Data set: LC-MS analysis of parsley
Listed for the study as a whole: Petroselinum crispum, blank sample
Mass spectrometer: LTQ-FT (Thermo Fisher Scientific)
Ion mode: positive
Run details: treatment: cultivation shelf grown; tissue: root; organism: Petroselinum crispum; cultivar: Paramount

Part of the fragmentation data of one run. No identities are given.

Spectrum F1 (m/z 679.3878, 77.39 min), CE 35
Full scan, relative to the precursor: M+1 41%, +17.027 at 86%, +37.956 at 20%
515.2818; 48
605.0892; 36
613.3859; 25
643.8101; 27
647.0822; 24
651.7189; 44
660.6691; 28
661.3339; 100
662.3287; 43
670.3446; 30

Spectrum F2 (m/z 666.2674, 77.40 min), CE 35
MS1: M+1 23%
349.0458; 13
424.0555; 11
563.0900; 4
591.1454; 100
617.7946; 2
647.7205; 13
648.4761; 4

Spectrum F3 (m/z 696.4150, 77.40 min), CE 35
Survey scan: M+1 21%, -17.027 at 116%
435.2201; 68
549.5198; 86
566.2683; 57
567.3307; 42
621.5126; 39
650.5003; 86
660.8847; 33
677.5578; 80
678.4846; 100
679.5197; 56

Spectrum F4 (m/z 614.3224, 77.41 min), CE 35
381.2726; 18
462.2454; 34
554.3745; 28
555.1686; 25
567.4693; 19
568.2905; 39
595.0438; 23
595.6486; 100
596.4454; 63
597.3234; 21

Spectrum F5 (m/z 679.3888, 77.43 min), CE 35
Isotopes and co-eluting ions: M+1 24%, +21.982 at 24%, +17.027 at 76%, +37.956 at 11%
268.2845; 13
416.6821; 15
532.4924; 12
563.4470; 15
591.7493; 25
602.4598; 17
651.3138; 19
658.2545; 17
660.8688; 87
661.6345; 100

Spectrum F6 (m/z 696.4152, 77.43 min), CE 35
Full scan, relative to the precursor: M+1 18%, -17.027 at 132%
234.1045; 42
355.1025; 45
522.8228; 33
549.1626; 74
567.1237; 55
621.4288; 52
622.4567; 71
629.5892; 35
677.7777; 53
678.7496; 100

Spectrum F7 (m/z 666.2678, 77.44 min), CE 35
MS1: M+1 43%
349.1915; 16
424.1044; 10
537.3205; 2
563.2192; 5
591.2091; 100
647.5449; 7
648.3837; 8

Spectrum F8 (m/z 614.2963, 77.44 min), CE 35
400.2856; 34
425.4595; 28
462.3205; 42
493.6033; 41
554.2352; 45
581.3415; 29
590.9200; 28
595.4385; 83
596.4413; 100
597.3522; 48

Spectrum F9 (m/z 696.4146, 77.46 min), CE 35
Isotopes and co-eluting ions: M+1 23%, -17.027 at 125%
234.1413; 30
355.2329; 23
549.3860; 48
567.2216; 39
633.8716; 30
636.5826; 16
663.6082; 17
677.2852; 33
678.6012; 100
679.5836; 23

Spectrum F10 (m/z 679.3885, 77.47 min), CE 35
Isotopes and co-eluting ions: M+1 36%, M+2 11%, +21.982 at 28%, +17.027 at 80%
340.0702; 19
542.9141; 29
576.5468; 25
605.3829; 21
615.9554; 37
648.0645; 29
652.3769; 22
660.1220; 30
661.6387; 93
662.6095; 100

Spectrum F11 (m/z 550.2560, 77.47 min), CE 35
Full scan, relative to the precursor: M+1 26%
403.2923; 100
421.1048; 10
475.2839; 9
504.3431; 2
532.3543; 6

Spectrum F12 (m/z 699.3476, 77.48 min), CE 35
347.2258; 3
539.4213; 100
540.4557; 9
553.4125; 9
554.4670; 3
571.3196; 4
572.2414; 2
682.4088; 2
683.5225; 3

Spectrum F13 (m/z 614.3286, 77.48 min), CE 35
462.2753; 100
513.5629; 50
522.6625; 31
549.2825; 32
554.4323; 41
568.4960; 45
591.2886; 73
595.6801; 54
596.5259; 78
599.4139; 31

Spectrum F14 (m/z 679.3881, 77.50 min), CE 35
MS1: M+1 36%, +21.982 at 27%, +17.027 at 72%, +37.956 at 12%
320.8848; 30
481.4551; 25
525.5500; 23
539.7524; 24
606.7596; 58
648.5562; 40
656.3121; 31
661.5075; 45
662.4791; 100
663.5897; 27

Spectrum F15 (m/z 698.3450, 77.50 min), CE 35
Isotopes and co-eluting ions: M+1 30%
359.2972; 2
391.3475; 9
466.2901; 3
551.4639; 100
569.4351; 18
617.3355; 4
623.4225; 8
679.5133; 2
680.4733; 4

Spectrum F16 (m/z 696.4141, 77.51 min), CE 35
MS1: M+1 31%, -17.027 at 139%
464.6642; 65
550.3776; 62
567.5795; 45
634.5146; 47
637.5146; 42
653.6744; 40
657.5955; 43
668.5699; 57
678.6221; 73
679.4005; 100

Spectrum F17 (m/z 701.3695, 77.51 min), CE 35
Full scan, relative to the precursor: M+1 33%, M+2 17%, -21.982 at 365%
539.4240; 100
540.4913; 8
553.4804; 7
571.2471; 4
683.4411; 3

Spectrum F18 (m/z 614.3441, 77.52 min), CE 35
462.1536; 24
549.1024; 49
554.2119; 22
565.2855; 29
572.5157; 29
591.5457; 29
595.4498; 94
596.4749; 100
597.2261; 28
604.6412; 25

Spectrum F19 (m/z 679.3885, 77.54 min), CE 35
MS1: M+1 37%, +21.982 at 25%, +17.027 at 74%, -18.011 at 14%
344.1380; 29
408.2422; 29
492.4536; 29
619.4431; 33
644.4772; 45
648.5676; 40
661.6520; 67
662.5186; 100
663.8806; 51
671.0961; 36

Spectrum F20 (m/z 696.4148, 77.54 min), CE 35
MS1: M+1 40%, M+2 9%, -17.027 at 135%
464.5095; 40
511.1771; 46
525.7643; 41
606.7277; 39
622.4867; 58
629.4576; 44
637.8035; 40
678.7340; 39
679.3899; 100
680.7534; 39

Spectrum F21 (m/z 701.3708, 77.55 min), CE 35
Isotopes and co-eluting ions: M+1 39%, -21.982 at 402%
347.2574; 2
539.4444; 100
540.5062; 11
553.4636; 7
554.3974; 2
571.4525; 3
683.3804; 4

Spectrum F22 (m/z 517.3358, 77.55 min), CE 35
358.9478; 19
427.9194; 30
453.1677; 19
455.3441; 21
457.3311; 21
471.2063; 35
481.3187; 24
498.7852; 25
499.4760; 100
501.2696; 19

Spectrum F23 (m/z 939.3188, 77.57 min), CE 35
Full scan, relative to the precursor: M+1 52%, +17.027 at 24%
367.4021; 12
623.3193; 19
754.6929; 13
777.5776; 14
876.4348; 13
892.7205; 30
919.5959; 17
920.4682; 100
921.4775; 16
923.9901; 24

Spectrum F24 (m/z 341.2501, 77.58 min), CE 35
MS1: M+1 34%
120.9695; 2
135.1017; 4
149.0650; 2
161.0431; 2
231.1528; 2
323.2641; 100

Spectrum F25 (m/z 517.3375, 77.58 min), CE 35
291.2767; 29
323.2756; 29
359.2167; 27
395.2107; 27
471.4816; 32
479.7562; 27
498.7614; 31
499.4432; 100
500.3188; 30
508.7625; 34

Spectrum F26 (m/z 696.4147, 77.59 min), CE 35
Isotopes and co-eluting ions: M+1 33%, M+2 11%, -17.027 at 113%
234.0881; 50
234.9997; 19
463.8051; 18
503.5941; 24
548.6880; 19
568.3832; 34
626.6264; 27
653.5374; 19
679.5179; 100
687.6217; 21

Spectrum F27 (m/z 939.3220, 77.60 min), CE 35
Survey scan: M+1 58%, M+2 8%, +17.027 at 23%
619.1854; 28
623.5549; 24
809.2661; 30
846.5884; 25
890.7117; 33
896.5909; 39
902.3984; 37
907.9442; 26
920.5225; 100
921.8973; 35

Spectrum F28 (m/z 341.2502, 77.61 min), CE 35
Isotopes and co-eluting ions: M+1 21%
109.0272; 3
121.0250; 3
135.1268; 4
149.0526; 2
217.1859; 2
245.2877; 3
247.2417; 6
256.2303; 2
305.2282; 4
323.2602; 100

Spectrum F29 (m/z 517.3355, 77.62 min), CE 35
295.1270; 23
329.0724; 23
383.1990; 22
388.2696; 16
470.8870; 16
472.1949; 13
473.3334; 14
499.4158; 100
501.3531; 15
507.8438; 14

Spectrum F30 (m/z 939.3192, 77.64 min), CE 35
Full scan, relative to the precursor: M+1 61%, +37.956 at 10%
521.3037; 23
663.2842; 47
695.3638; 17
782.9418; 22
790.9758; 21
890.4327; 26
894.6722; 18
902.4111; 58
920.6943; 100
921.6349; 32

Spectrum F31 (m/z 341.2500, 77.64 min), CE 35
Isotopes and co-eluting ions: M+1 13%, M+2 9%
108.9760; 3
121.0565; 3
135.0916; 4
147.0338; 2
149.1633; 3
217.0484; 3
247.2210; 5
305.3109; 2
323.2322; 100

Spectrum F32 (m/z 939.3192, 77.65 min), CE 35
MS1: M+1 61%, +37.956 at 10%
423.2821; 28
490.8240; 38
632.7471; 31
730.0475; 28
801.2845; 45
810.8212; 38
875.3410; 32
896.8118; 38
921.6130; 61
922.5537; 100

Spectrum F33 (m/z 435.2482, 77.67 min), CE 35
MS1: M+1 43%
403.3203; 100
416.4928; 3
417.3215; 9

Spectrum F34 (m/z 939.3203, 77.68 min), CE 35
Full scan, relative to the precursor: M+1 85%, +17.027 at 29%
521.5397; 49
573.5674; 55
703.9359; 48
767.5251; 100
768.7983; 51
775.5809; 55
811.4888; 52
819.4634; 47
879.3887; 57
922.8785; 57

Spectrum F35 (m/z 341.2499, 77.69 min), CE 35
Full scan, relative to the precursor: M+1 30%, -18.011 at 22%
307.1214; 5
325.3120; 100

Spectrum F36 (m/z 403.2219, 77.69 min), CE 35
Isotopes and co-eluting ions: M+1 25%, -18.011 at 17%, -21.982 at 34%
257.2198; 10
274.2210; 22
290.2571; 12
316.3157; 11
333.3212; 15
340.2318; 10
357.2543; 10
375.3996; 35
385.3289; 26
386.2736; 100

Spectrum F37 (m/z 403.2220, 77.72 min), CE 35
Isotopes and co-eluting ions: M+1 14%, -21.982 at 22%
257.2019; 10
274.2270; 19
290.3227; 9
316.2795; 11
333.3037; 15
340.3604; 11
357.2371; 10
375.3167; 39
385.2121; 29
386.2863; 100

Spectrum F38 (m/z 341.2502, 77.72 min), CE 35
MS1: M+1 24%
307.2621; 3
325.3171; 100

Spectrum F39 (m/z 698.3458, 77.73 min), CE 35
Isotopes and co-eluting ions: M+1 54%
391.3760; 6
423.4653; 3
466.3811; 11
551.3703; 93
552.5722; 2
569.3860; 100
623.4897; 12
679.5989; 4
680.6248; 11

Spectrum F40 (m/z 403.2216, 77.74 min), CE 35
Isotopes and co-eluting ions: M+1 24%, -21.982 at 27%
257.2642; 10
274.2264; 18
290.2462; 8
316.2348; 9
333.3350; 9
340.4012; 9
357.2920; 9
375.2817; 44
385.3697; 32
386.3174; 100

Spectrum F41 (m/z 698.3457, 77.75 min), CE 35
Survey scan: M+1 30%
391.2105; 4
423.4218; 3
466.2545; 13
551.3925; 96
552.2036; 2
569.3343; 100
623.3277; 11
679.5148; 3
680.5081; 13

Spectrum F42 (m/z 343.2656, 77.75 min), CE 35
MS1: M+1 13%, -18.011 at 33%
307.2845; 4
325.3433; 100

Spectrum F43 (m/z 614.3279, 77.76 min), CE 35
313.1577; 23
450.4871; 29
483.4540; 27
520.3516; 41
565.3768; 32
570.4318; 22
584.6557; 22
595.6523; 100
596.4429; 85
598.7567; 32

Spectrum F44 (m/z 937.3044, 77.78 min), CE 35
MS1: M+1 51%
539.5073; 40
660.8326; 54
789.5378; 59
799.2073; 96
815.1627; 41
891.0812; 52
893.6910; 53
900.2728; 48
918.4252; 100
919.5934; 97

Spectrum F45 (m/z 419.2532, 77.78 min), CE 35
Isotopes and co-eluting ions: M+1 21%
144.0899; 7
239.1046; 17
273.1668; 7
356.3821; 5
373.3127; 9
374.4021; 5
383.3314; 30
384.3714; 21
401.2750; 100
402.2732; 62

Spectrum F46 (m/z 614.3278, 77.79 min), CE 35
387.4044; 14
400.1184; 17
462.3051; 14
577.2800; 26
583.4598; 15
595.4404; 40
596.3478; 100
598.6112; 17
604.5174; 17
605.1841; 13

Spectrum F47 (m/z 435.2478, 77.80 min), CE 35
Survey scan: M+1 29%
239.1295; 4
266.9464; 2
377.3471; 2
389.4763; 2
399.3443; 3
400.2765; 3
403.3004; 100
404.2635; 83
417.3075; 26
418.2965; 18

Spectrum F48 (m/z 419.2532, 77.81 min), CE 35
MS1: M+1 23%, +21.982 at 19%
144.0652; 8
239.0860; 17
259.1799; 7
273.2589; 10
373.2895; 7
374.2566; 6
383.3298; 36
384.3825; 22
401.2506; 100
402.3258; 59

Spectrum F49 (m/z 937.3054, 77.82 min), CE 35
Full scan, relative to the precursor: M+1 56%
681.1124; 28
739.4451; 25
789.8679; 34
799.2440; 100
807.5687; 38
816.1009; 54
863.0331; 40
892.0854; 44
918.5331; 42
919.4120; 64

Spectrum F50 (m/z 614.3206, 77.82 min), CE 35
367.6552; 17
407.2215; 18
462.4316; 19
539.7762; 20
552.4838; 18
553.3826; 16
554.2698; 17
568.5583; 25
595.3911; 100
596.3665; 59

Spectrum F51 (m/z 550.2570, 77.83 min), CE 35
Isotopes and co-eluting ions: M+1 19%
403.2377; 100
421.2730; 8
475.3430; 8
531.5111; 3
532.3379; 5

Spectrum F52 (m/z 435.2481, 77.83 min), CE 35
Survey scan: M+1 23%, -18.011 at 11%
161.0650; 4
187.0260; 3
239.1138; 5
377.2688; 3
399.2760; 5
400.3573; 4
403.2953; 100
404.3815; 71
417.2523; 34
418.3087; 24

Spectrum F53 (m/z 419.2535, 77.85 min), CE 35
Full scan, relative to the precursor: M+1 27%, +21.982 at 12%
144.0691; 7
239.0791; 20
259.2041; 6
273.2235; 6
373.3271; 7
383.3278; 34
384.3244; 23
391.3140; 5
401.2650; 100
402.2836; 63

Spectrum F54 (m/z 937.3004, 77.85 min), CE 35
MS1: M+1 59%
621.6748; 46
672.6959; 42
770.2016; 46
782.0624; 74
829.8444; 43
850.4785; 43
866.2418; 42
874.4553; 45
918.4883; 100
919.3169; 47

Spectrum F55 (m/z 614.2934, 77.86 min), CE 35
237.1272; 31
414.2205; 23
462.2082; 34
532.5892; 26
554.7377; 19
569.9116; 21
595.3787; 100
596.3594; 68
597.0795; 18
605.3270; 24

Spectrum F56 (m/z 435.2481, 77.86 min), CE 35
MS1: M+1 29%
161.1162; 5
187.1377; 4
239.1024; 7
389.3330; 3
399.3253; 4
400.3228; 4
403.2835; 100
404.2935; 75
417.2179; 43
418.2565; 29

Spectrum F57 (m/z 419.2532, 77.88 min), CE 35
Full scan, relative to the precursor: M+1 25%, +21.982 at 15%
143.9561; 9
239.1167; 18
259.2165; 8
374.3062; 7
383.3247; 32
384.3089; 30
385.3759; 6
401.2759; 91
402.2664; 100
403.3115; 21

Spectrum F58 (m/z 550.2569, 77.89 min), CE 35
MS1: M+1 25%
403.2667; 100
421.0944; 8
475.2999; 9
517.4466; 3
531.5891; 2
532.4680; 4

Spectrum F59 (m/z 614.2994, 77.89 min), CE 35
485.6884; 21
523.3936; 19
540.2864; 21
553.6232; 18
567.9471; 28
570.4067; 25
581.5342; 22
595.4600; 92
596.3510; 100
597.0244; 25

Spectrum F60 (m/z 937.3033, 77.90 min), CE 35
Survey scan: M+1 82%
521.3835; 41
693.2952; 43
708.0527; 40
743.7871; 40
799.4083; 83
810.9344; 44
858.3351; 45
901.5355; 36
919.2939; 42
920.5298; 100

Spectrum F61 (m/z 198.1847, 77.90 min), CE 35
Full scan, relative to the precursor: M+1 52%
68.9593; 41
81.0014; 41
82.8925; 100
93.0435; 30
95.0001; 46
97.0622; 65
99.9487; 39
107.0154; 52
114.0417; 35
121.0548; 50

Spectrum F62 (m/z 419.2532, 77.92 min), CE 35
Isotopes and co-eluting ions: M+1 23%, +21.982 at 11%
144.0338; 9
239.1418; 19
259.1955; 10
373.3885; 7
383.3586; 34
384.3725; 32
385.3248; 6
401.3049; 100
402.2966; 96
403.2656; 21

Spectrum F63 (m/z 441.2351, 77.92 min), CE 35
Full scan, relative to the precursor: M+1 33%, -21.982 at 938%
209.1531; 27
248.1667; 22
290.2235; 49
365.2668; 22
381.3548; 33
409.3894; 69
422.3743; 59
423.3579; 100
424.4075; 43
431.7425; 21

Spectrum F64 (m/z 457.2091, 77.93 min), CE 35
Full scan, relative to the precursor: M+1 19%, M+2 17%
209.0891; 100
263.0713; 13
358.7171; 5
383.7899; 6
397.3707; 5
413.2543; 13
438.3050; 7
439.2670; 31
447.4238; 14
448.4606; 7

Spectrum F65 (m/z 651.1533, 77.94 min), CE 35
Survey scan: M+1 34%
271.0656; 100
433.1553; 6
475.2729; 7
518.6599; 6
519.2637; 54
565.2112; 5
618.4655; 4
619.4239; 5
632.4424; 4
633.2637; 18

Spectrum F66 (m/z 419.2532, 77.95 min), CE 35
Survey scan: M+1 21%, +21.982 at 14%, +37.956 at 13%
144.0108; 12
239.1157; 18
259.1391; 9
373.3127; 7
383.3230; 33
384.3155; 33
385.3065; 7
401.3183; 99
402.2699; 100
403.3611; 23

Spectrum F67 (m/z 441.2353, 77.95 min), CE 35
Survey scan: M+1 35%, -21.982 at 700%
167.0035; 21
209.0025; 50
248.2108; 27
290.2867; 33
381.2301; 29
397.2950; 21
409.3095; 100
422.4085; 51
423.3153; 100
424.2679; 59

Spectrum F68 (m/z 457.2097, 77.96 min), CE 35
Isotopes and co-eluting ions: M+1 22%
209.0229; 100
263.1319; 13
382.7439; 7
396.2796; 6
411.1996; 5
413.3217; 16
425.2094; 6
438.7005; 12
439.3235; 19
448.5366; 7

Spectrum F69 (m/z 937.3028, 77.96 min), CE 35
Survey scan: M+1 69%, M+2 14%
367.8472; 27
585.0044; 19
664.4958; 21
666.5163; 25
696.8321; 18
799.0978; 52
807.5801; 25
857.4536; 18
919.4639; 100
920.3853; 57

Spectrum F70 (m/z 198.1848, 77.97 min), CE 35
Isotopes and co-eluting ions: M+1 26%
68.9711; 52
80.9388; 45
82.9826; 100
92.9587; 50
95.0535; 58
96.9985; 100
100.1207; 39
107.0650; 63
120.9508; 49
180.1051; 45

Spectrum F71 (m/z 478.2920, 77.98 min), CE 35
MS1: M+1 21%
337.3043; 100
460.3752; 5

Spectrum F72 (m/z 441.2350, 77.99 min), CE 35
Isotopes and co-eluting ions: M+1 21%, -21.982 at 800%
209.0763; 51
290.1699; 56
365.2628; 25
381.2970; 19
397.3773; 20
409.2945; 100
413.3597; 24
422.4167; 38
423.3408; 99
424.3119; 47

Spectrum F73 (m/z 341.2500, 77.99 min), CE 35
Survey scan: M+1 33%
109.0745; 2
121.0557; 4
135.0384; 4
146.9669; 2
161.0369; 2
247.2890; 5
305.3591; 3
323.2426; 100
324.2707; 2

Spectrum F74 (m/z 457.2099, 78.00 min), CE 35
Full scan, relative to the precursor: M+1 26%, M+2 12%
209.0948; 100
263.0913; 11
396.3249; 7
410.0022; 6
411.1537; 4
413.4103; 12
425.3697; 5
438.4189; 4
439.2271; 15
447.3864; 11

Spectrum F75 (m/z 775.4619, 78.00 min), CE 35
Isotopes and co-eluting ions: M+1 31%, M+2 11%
391.2039; 5
499.5661; 6
515.3784; 25
527.5151; 27
533.4105; 7
545.5236; 6
739.3249; 5
740.6099; 11
757.5242; 100
758.5905; 7

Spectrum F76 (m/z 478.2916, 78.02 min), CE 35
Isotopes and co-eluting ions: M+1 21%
337.3037; 100
460.1974; 5

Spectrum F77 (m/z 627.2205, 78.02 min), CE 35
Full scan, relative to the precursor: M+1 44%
299.1440; 5
351.1908; 100
365.1525; 5
438.2275; 7
488.3887; 17
489.2277; 27
563.5752; 4
582.8631; 4
608.3607; 7
609.2966; 24

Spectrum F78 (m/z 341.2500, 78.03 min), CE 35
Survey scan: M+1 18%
109.0582; 2
121.0072; 2
135.0513; 4
161.1070; 3
217.1245; 2
245.1170; 2
247.2561; 6
305.3051; 3
323.2748; 100

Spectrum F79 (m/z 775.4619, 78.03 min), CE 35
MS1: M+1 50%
391.3005; 6
514.7792; 4
515.4184; 20
527.3752; 32
533.3318; 8
545.4798; 8
739.6650; 6
740.6470; 9
757.5435; 100
758.5034; 7

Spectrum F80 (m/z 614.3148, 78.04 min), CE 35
441.2639; 22
462.2396; 22
513.3191; 16
540.4512; 33
568.6257; 31
570.0300; 18
577.2256; 20
595.5580; 76
596.4736; 100
597.4423; 23

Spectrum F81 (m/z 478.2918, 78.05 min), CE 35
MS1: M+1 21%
337.3215; 100
460.2409; 4

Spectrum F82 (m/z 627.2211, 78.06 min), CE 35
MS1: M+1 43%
299.1789; 4
351.2065; 100
365.2145; 8
471.2241; 6
488.0658; 6
489.1164; 39
505.9890; 5
591.1058; 5
608.6205; 7
609.3239; 15

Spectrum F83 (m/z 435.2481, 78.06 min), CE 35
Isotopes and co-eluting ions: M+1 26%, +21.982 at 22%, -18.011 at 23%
144.0835; 6
161.0396; 10
179.1516; 4
187.1411; 5
239.0900; 11
275.1389; 5
389.3487; 4
400.3023; 4
403.2558; 26
417.2029; 100

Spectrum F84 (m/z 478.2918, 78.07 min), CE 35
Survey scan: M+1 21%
337.3447; 100
338.3277; 42
460.3036; 4
461.3046; 3

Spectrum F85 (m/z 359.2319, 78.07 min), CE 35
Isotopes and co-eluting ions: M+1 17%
276.2758; 9
282.2813; 4
299.2989; 3
300.3039; 4
314.3724; 13
317.2794; 4
324.2577; 11
331.3861; 12
341.1513; 32
342.2887; 100

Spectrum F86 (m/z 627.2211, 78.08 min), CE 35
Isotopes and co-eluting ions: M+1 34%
299.2234; 5
351.2170; 100
365.1714; 10
471.2075; 5
485.2413; 3
488.3721; 5
489.0886; 32
591.4632; 5
608.7742; 6
609.3933; 9

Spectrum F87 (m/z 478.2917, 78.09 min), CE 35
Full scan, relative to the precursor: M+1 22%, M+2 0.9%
337.3779; 100
338.3612; 47
460.2588; 5
461.2534; 3

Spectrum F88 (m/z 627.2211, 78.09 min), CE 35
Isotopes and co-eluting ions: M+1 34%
299.0156; 5
351.1185; 100
352.2034; 9
365.1346; 9
471.2621; 4
485.2460; 5
488.9581; 42
490.0605; 4
507.1479; 5
609.2565; 11

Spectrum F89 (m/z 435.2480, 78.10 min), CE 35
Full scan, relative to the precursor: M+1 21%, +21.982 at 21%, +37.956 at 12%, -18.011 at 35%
143.9542; 5
161.0709; 9
187.0871; 6
239.1240; 12
389.3105; 5
399.3353; 5
400.3341; 4
403.4047; 14
417.2021; 100
418.3225; 5

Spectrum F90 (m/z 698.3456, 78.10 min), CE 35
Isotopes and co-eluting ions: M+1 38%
391.3284; 12
466.3633; 3
551.4045; 100
569.3442; 14
623.4097; 5

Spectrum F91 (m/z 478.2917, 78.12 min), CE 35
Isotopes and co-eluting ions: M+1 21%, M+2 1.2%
337.3180; 100
338.3238; 33
460.2579; 5
461.2881; 2

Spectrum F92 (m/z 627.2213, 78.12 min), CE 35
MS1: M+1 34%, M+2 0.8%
299.2495; 4
351.1717; 100
352.2667; 4
365.1344; 10
463.3085; 3
471.2314; 4
485.1705; 4
488.9719; 49
591.2899; 5
609.2509; 14

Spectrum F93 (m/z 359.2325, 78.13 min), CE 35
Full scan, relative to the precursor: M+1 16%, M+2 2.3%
276.2285; 9
282.3289; 5
296.1886; 3
300.2816; 4
314.2538; 12
317.3725; 3
324.3349; 10
331.3168; 10
341.2682; 21
342.2918; 100

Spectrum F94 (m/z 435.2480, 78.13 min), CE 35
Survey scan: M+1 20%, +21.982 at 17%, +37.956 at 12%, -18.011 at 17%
143.9868; 5
161.1104; 10
187.1309; 6
239.1715; 11
389.3288; 4
391.3916; 4
399.2042; 5
400.2835; 4
403.2830; 13
417.2210; 100

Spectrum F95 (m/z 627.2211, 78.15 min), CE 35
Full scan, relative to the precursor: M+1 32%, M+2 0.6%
299.1359; 6
351.1664; 100
365.2091; 9
471.2210; 5
485.2537; 3
488.5262; 11
489.1822; 35
506.9433; 4
591.2451; 3
609.2986; 11

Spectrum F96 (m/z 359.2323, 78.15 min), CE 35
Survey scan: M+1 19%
276.2265; 10
282.2893; 4
296.3105; 3
300.3157; 4
313.3278; 3
314.3372; 13
324.2574; 11
331.3069; 13
341.2291; 21
342.2485; 100

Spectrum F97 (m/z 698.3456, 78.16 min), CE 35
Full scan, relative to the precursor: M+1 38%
391.3342; 9
466.3436; 3
551.3829; 100
569.4046; 15
623.4780; 5

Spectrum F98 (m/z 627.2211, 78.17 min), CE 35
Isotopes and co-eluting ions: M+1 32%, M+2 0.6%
351.0878; 73
352.1740; 100
353.2745; 6
365.1223; 8
366.1801; 11
472.2871; 6
489.2191; 25
490.0820; 57
592.2062; 6
610.2282; 27

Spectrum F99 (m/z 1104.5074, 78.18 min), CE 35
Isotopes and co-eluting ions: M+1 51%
579.9430; 9
679.4044; 22
891.7698; 19
933.9816; 100
954.1521; 24
966.2482; 11
973.9119; 27
1036.5094; 19
1071.9208; 46
1085.3260; 38

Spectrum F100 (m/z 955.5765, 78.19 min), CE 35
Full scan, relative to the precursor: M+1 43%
337.3179; 55
478.0771; 100
629.6070; 17
790.0381; 11
807.6545; 11
808.5270; 15
825.5284; 49
893.4536; 13
936.3611; 19
937.5480; 13
